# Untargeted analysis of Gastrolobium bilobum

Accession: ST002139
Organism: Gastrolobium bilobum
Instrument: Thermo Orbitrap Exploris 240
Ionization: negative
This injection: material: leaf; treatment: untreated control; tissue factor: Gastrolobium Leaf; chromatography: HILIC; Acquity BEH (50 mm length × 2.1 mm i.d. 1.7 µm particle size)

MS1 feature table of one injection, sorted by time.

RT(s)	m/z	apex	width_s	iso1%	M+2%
44	187.061	3.3e5	2	-	-
44	390.870	1.5e5	27	-	-
44	418.099	1.5e5	4	20	-
44	355.104	1.2e5	4	28	-
44	192.929	1.1e5	23	-	-
45	157.931	4.7e4	3	-	-
45	181.072	1.0e5	2	-	-
45	301.112	6.2e4	4	-	-
45	177.023	5.2e4	4	-	-
45	296.063	4.9e4	11	-	-
45	177.903	5.3e4	9	-	-
45	162.085	5.0e4	3	-	-
45	125.047	4.7e4	3	-	-
45	287.038	4.4e4	1	-	-
45	128.960	1.7e5	29	-	-
45	299.919	1.3e5	22	-	-
45	326.903	8.0e4	11	-	-
45	134.047	4.3e5	1	-	-
45	244.004	6.6e4	4	-	-
46	169.834	8.2e4	5	-	-
46	113.989	7.9e4	16	-	-
46	336.859	5.5e4	18	-	-
46	346.114	2.4e5	3	15	-
46	173.046	1.6e5	2	-	-
46	253.068	7.9e4	4	-	-
46	339.838	9.7e4	19	-	-
46	162.839	2.5e5	15	-	-
46	363.105	1.3e5	3	-	-
46	300.109	4.3e5	4	-	-
46	336.086	1.1e5	3	-	-
46	236.041	5.5e4	2	-	-
46	87.009	6.8e4	17	-	-
46	243.899	6.1e4	8	-	-
46	304.065	5.2e4	4	-	-
46	171.832	4.8e4	10	-	-
47	146.035	5.9e4	2	-	-
47	340.089	5.0e4	6	-	-
47	248.960	4.5e4	6	-	-
47	327.087	5.3e4	5	-	-
47	93.008	3.9e5	5	-	-
47	131.035	2.7e5	3	-	-
47	102.957	6.4e4	11	-	-
47	375.091	1.3e5	4	-	-
47	358.101	1.1e5	3	-	-
47	119.947	6.6e4	4	-	-
47	194.924	5.0e4	4	-	-
47	79.018	4.3e4	6	-	-
48	296.137	5.8e4	2	-	-
48	216.877	1.3e5	14	-	-
48	198.040	9.1e4	7	-	-
48	101.024	1.6e5	3	-	-
48	212.041	1.6e5	3	-	-
48	498.024	7.2e4	7	-	-
48	119.035	7.0e4	3	-	-
48	387.130	4.8e4	4	-	-
48	136.910	4.3e4	5	-	-
48	149.046	2.4e5	3	-	-
48	195.051	9.4e4	3	-	-
48	299.040	6.6e4	7	-	-
48	512.204	6.2e4	6	-	-
48	342.877	5.2e4	8	-	-
49	249.044	2.0e5	7	-	-
49	357.098	6.4e4	4	-	-
49	313.035	4.8e4	2	-	-
49	263.038	1.6e5	3	-	-
49	224.909	7.9e4	9	-	-
49	187.019	7.7e4	2	-	-
49	348.102	8.2e4	4	-	-
49	286.018	4.8e4	4	-	-
49	185.022	2.0e5	3	-	-
49	415.086	8.2e4	3	-	-
49	352.089	5.0e4	2	-	-
49	241.899	1.1e5	14	-	-
49	426.116	8.5e4	5	-	-
49	285.909	4.4e4	2	-	-
50	348.034	5.9e4	7	-	-
50	339.067	5.3e4	2	-	-
50	363.120	6.1e4	5	-	-
50	349.867	9.8e4	17	-	-
50	260.089	5.9e4	5	-	-
50	221.903	4.5e4	10	-	-
51	231.945	1.9e5	8	-	-
51	200.020	4.4e4	8	-	-
51	201.906	4.9e4	1	-	-
51	233.972	3.0e5	7	14	-
51	233.943	1.5e5	7	-	-
51	345.119	1.1e5	4	-	-
51	262.975	8.8e4	7	-	-
52	135.044	8.4e4	4	-	-
52	143.035	5.4e4	2	-	-
52	362.109	5.3e4	4	-	-
52	213.880	7.6e4	6	-	-
52	297.058	5.2e4	2	-	-
52	249.037	4.3e4	7	-	-
52	180.053	1.4e5	6	-	-
52	170.024	4.8e5	6	7	36
52	198.046	2.0e5	7	18	-
52	320.981	5.9e4	3	-	-
52	88.004	5.6e4	4	-	-
53	462.162	7.0e4	4	-	-
53	187.061	8.9e4	2	-	-
53	158.018	4.7e4	3	-	-
53	288.966	1.2e5	2	-	-
53	235.058	8.1e4	3	-	-
53	278.937	4.7e4	1	-	-
53	257.028	1.0e5	3	-	-
54	381.068	2.4e5	3	-	-
54	129.019	3.8e5	5	-	-
54	72.993	1.2e5	5	-	-
54	274.018	1.2e5	3	-	-
54	174.926	5.8e4	10	-	-
54	318.940	4.9e4	4	-	-
54	197.808	4.6e4	12	-	-
54	190.044	2.6e5	3	-	-
54	100.004	2.2e5	5	-	-
55	235.021	6.2e4	9	-	-
55	177.040	3.0e5	3	-	-
55	157.051	1.3e5	4	-	-
55	127.924	4.3e4	6	-	-
55	215.014	9.3e4	3	-	-
55	213.017	2.7e5	3	-	-
55	339.067	6.2e4	2	-	-
55	240.036	5.3e5	3	8	-
55	129.019	4.8e5	1	-	-
55	223.046	1.7e5	3	-	-
55	212.041	8.4e4	2	-	-
55	131.035	7.2e4	4	-	-
55	341.030	5.0e4	2	-	-
55	172.025	8.0e4	4	-	-
55	169.834	5.6e4	2	-	-
55	288.005	4.4e4	5	-	-
56	291.033	2.1e5	3	-	-
56	149.046	1.5e5	3	-	-
56	185.022	1.2e5	2	-	-
56	150.056	9.2e4	4	-	-
56	364.089	5.3e5	3	-	-
56	337.069	1.8e5	3	-	-
56	195.051	1.3e5	2	-	-
56	348.102	9.9e4	4	-	-
56	230.013	7.5e4	3	-	-
56	452.214	1.1e5	3	-	-
56	173.046	9.6e4	5	-	-
56	263.039	6.8e4	3	-	-
56	450.198	3.3e5	3	24	-
56	194.046	6.3e4	4	-	-
57	365.092	1.1e5	3	-	-
57	415.086	8.0e4	3	-	-
57	88.004	6.2e4	4	-	-
57	286.018	5.0e4	2	-	-
57	501.196	4.9e4	3	-	-
57	227.058	7.1e4	2	-	-
57	435.224	2.2e5	4	22	-
57	423.179	7.5e4	3	-	-
57	433.208	3.1e5	3	26	-
57	336.999	7.4e4	9	-	-
57	235.998	4.5e4	1	-	-
57	349.078	1.0e5	4	-	-
57	466.193	5.2e4	4	-	-
58	253.031	1.2e5	5	-	-
58	190.934	4.3e4	1	-	-
58	304.029	6.2e4	2	-	-
58	93.008	4.4e5	10	-	-
58	281.051	1.3e5	6	-	-
58	71.014	9.9e4	1	-	-
58	226.012	6.4e4	4	-	-
58	102.932	4.4e4	5	-	-
58	156.975	4.3e4	6	-	-
58	227.061	6.9e4	2	-	-
58	289.924	5.5e4	2	-	-
58	173.082	4.5e4	3	-	-
58	273.942	7.1e4	2	-	-
58	449.203	5.2e4	3	-	-
58	353.109	1.1e5	4	-	-
58	345.963	9.1e4	2	-	-
59	340.921	1.2e5	4	-	-
59	399.935	7.9e4	1	-	-
59	98.939	6.9e4	4	-	-
59	262.905	5.1e4	2	-	-
59	63.504	4.9e4	1	-	-
59	257.987	1.3e5	5	-	-
59	292.031	2.9e5	5	-	-
59	218.103	5.4e5	3	13	-
59	307.935	1.6e5	6	-	-
59	273.961	6.7e4	1	-	-
59	315.884	5.8e4	3	-	-
59	230.968	5.5e4	2	-	-
59	236.830	4.8e4	6	-	-
59	281.099	8.6e4	3	-	-
59	371.004	7.2e4	2	-	-
60	66.010	1.0e5	2	-	-
60	392.120	2.8e5	3	-	-
60	554.997	2.0e5	11	-	-
60	422.926	7.5e4	1	-	-
60	102.020	5.8e4	2	-	-
60	365.071	2.7e5	9	-	-
60	369.008	9.7e4	2	-	-
60	63.504	8.6e4	1	-	-
60	80.917	3.4e5	0	-	-
60	280.916	1.6e5	3	-	-
60	447.093	1.4e5	4	-	-
60	226.977	1.0e5	1	-	-
60	190.842	6.5e4	13	-	-
60	56.749	6.8e4	2	-	-
60	227.059	2.2e5	4	-	-
60	68.002	1.2e5	3	-	-
61	156.975	1.1e5	2	-	-
61	182.994	1.0e5	1	-	-
61	80.975	1.0e5	2	-	-
61	57.976	8.0e4	2	-	-
61	257.023	9.3e4	2	-	-
61	384.982	8.3e4	2	-	-
61	230.968	7.4e4	1	-	-
61	405.006	1.4e5	7	-	-
61	86.033	7.4e4	1	-	-
61	352.088	6.5e4	1	-	-
61	71.014	4.6e5	2	-	-
61	239.030	2.3e5	6	-	-
61	337.019	1.0e5	4	-	-
61	102.020	1.0e5	2	-	-
61	112.983	1.2e5	5	-	-
61	113.991	8.7e4	1	-	-
62	80.917	4.6e5	4	-	-
62	190.036	2.5e5	7	-	-
62	226.978	1.4e5	2	-	-
62	221.019	1.1e5	3	-	-
62	318.932	8.3e4	4	-	-
62	67.737	6.5e4	1	-	-
62	224.763	5.0e5	4	-	-
62	78.919	3.8e5	4	-	-
62	250.003	2.5e5	8	-	-
62	367.088	9.5e4	4	-	-
62	313.938	8.7e4	1	-	-
62	259.007	3.4e5	5	-	-
62	220.767	2.9e5	4	-	-
62	325.185	1.0e5	1	-	-
62	245.007	8.8e4	1	-	-
62	83.014	3.0e5	7	-	-
62	415.013	2.3e5	5	-	-
62	308.956	2.2e5	3	-	-
62	399.936	1.1e5	4	-	-
62	280.916	9.1e4	1	-	-
62	117.019	1.6e5	6	-	-
62	189.004	1.6e5	5	-	-
62	256.971	4.2e5	5	-	-
62	435.958	2.4e5	6	-	-
62	112.012	2.0e5	3	-	-
62	369.007	1.4e5	2	-	-
62	447.959	4.6e5	4	-	-
62	73.029	3.0e5	5	-	-
62	401.948	1.7e5	4	-	-
62	156.975	1.3e5	1	-	-
63	669.131	2.8e5	3	-	-
63	234.832	1.2e5	1	-	-
63	375.016	1.1e5	2	-	-
63	56.749	9.8e4	4	-	-
63	242.000	8.8e4	4	-	-
63	365.073	2.7e5	4	-	-
63	230.998	2.7e5	5	-	-
63	235.997	1.5e5	4	-	-
63	61.989	1.4e5	2	-	-
63	290.954	1.4e5	4	-	-
63	113.990	1.2e5	3	-	-
63	133.014	1.1e5	1	-	-
63	222.765	5.4e5	4	-	-
63	274.948	5.1e5	4	-	-
63	166.996	5.1e5	6	-	-
63	147.030	2.7e5	5	-	-
63	503.196	1.8e5	1	-	-
63	78.918	1.5e5	4	-	-
63	226.761	1.5e5	4	-	-
63	402.946	1.3e5	4	-	-
63	182.970	3.0e5	5	-	-
63	257.023	1.1e5	2	-	-
63	182.984	8.7e4	1	-	-
63	337.078	1.8e5	6	-	-
63	197.007	1.6e5	3	-	-
63	308.984	2.5e5	6	-	-
63	418.955	1.8e5	5	-	-
63	517.212	1.6e5	4	-	-
63	324.958	1.5e5	5	-	-
63	233.930	1.3e5	1	-	-
63	101.024	2.3e5	6	-	-
63	309.046	2.3e5	7	-	-
63	478.107	2.3e5	2	-	-
63	63.504	1.3e5	4	-	-
64	381.031	1.6e5	2	-	-
64	182.994	1.3e5	2	-	-
64	150.056	1.2e5	3	-	-
64	288.957	1.1e5	2	-	-
64	176.817	4.8e5	3	-	-
64	61.988	3.0e5	6	-	-
64	430.987	1.7e5	5	-	-
64	175.061	4.1e5	6	-	-
64	257.987	1.5e5	1	-	-
64	59.013	1.1e5	3	-	-
64	145.014	4.5e5	6	-	-
64	192.023	2.7e5	7	-	-
64	425.003	1.5e5	4	-	-
64	311.169	1.3e5	4	-	-
64	272.934	3.5e5	4	-	-
64	130.023	3.4e5	6	-	-
64	175.013	3.1e5	5	-	-
64	245.007	1.7e5	2	-	-
64	180.813	3.1e5	4	-	-
64	272.026	2.5e5	4	-	-
64	410.021	2.1e5	1	-	-
64	115.004	1.5e5	7	-	-
64	202.085	1.4e5	3	-	-
64	367.088	9.5e4	1	-	-
64	66.010	9.5e4	3	-	-
64	337.019	9.0e4	4	-	-
65	386.057	7.9e4	2	-	-
65	397.045	8.8e4	2	-	-
65	223.046	4.4e5	4	-	-
65	177.040	2.5e5	3	-	-
65	174.017	2.3e5	5	-	-
65	238.009	1.6e5	5	-	-
65	375.016	1.1e5	2	-	-
65	368.044	9.8e4	3	-	-
65	386.073	4.2e5	3	-	-
65	349.030	4.9e5	6	-	-
65	353.109	1.2e5	2	-	-
65	173.019	1.1e5	2	-	-
65	296.981	1.0e5	3	-	-
66	339.105	1.4e5	2	-	-
66	159.030	1.1e5	2	-	-
66	322.115	8.2e4	2	-	-
66	179.038	5.7e4	2	-	-
66	336.999	2.4e5	2	-	-
66	364.052	2.7e5	3	-	-
66	382.063	2.0e5	2	-	-
66	211.094	7.3e4	2	-	-
66	371.065	7.0e4	2	-	-
66	430.987	6.9e4	1	-	-
66	291.035	1.3e5	3	-	-
66	88.004	8.5e4	7	-	-
66	197.007	7.9e4	3	-	-
66	280.031	2.3e5	5	-	-
66	240.036	1.3e5	3	-	-
66	281.051	2.6e5	3	-	-
66	68.996	9.9e4	2	-	-
66	128.960	1.4e5	12	-	-
66	213.017	1.0e5	2	-	-
67	93.021	1.8e5	8	-	-
67	304.029	1.0e5	4	-	-
67	325.185	7.4e4	1	-	-
67	434.094	1.5e5	3	-	-
67	324.958	6.2e4	2	-	-
67	236.830	5.4e4	2	-	-
67	242.067	1.9e5	4	-	-
67	173.046	8.7e4	3	-	-
67	257.023	5.2e4	3	-	-
67	253.031	2.2e5	10	-	-
67	289.924	8.1e4	2	-	-
67	294.028	5.8e4	1	-	-
67	63.504	4.4e4	2	-	-
67	551.271	2.0e5	3	32	-
67	226.982	8.4e4	4	-	-
67	79.018	6.7e4	3	-	-
67	253.993	6.4e4	1	-	-
68	254.001	1.7e5	5	-	-
68	273.943	7.1e4	2	-	-
68	190.934	5.6e4	2	-	-
68	371.005	5.4e4	2	-	-
68	433.208	2.1e5	3	20	-
68	568.261	1.2e5	2	-	-
68	280.916	1.2e5	3	-	-
68	245.007	9.1e4	4	-	-
68	412.146	6.9e4	3	-	-
68	194.924	6.3e4	2	-	-
68	57.035	1.6e5	3	-	-
68	369.086	7.8e4	3	-	-
68	423.179	5.5e4	1	-	-
68	254.038	8.2e4	2	-	-
68	418.864	5.4e4	2	-	-
68	450.198	1.7e5	2	-	-
68	129.976	8.8e4	6	-	-
68	262.905	5.5e4	2	-	-
68	176.817	5.7e4	5	-	-
68	272.026	2.7e5	6	-	-
68	307.935	1.4e5	4	-	-
68	287.150	7.4e4	3	-	-
68	390.870	6.9e4	9	-	-
69	91.000	3.6e5	3	-	-
69	215.093	4.9e4	1	-	-
69	308.984	4.5e4	2	-	-
69	417.079	1.3e5	3	-	-
69	132.868	5.0e5	2	-	-
69	180.813	4.6e4	3	-	-
69	297.153	4.8e4	3	-	-
69	184.036	4.6e4	2	-	-
69	226.012	7.1e4	6	-	-
69	175.013	5.3e4	3	-	-
69	437.229	6.2e4	2	-	-
69	311.135	4.4e4	1	-	-
70	317.088	1.4e5	2	-	-
70	340.921	1.1e5	6	-	-
70	291.072	5.5e4	2	-	-
70	383.990	5.4e4	2	-	-
70	68.002	1.4e5	1	-	-
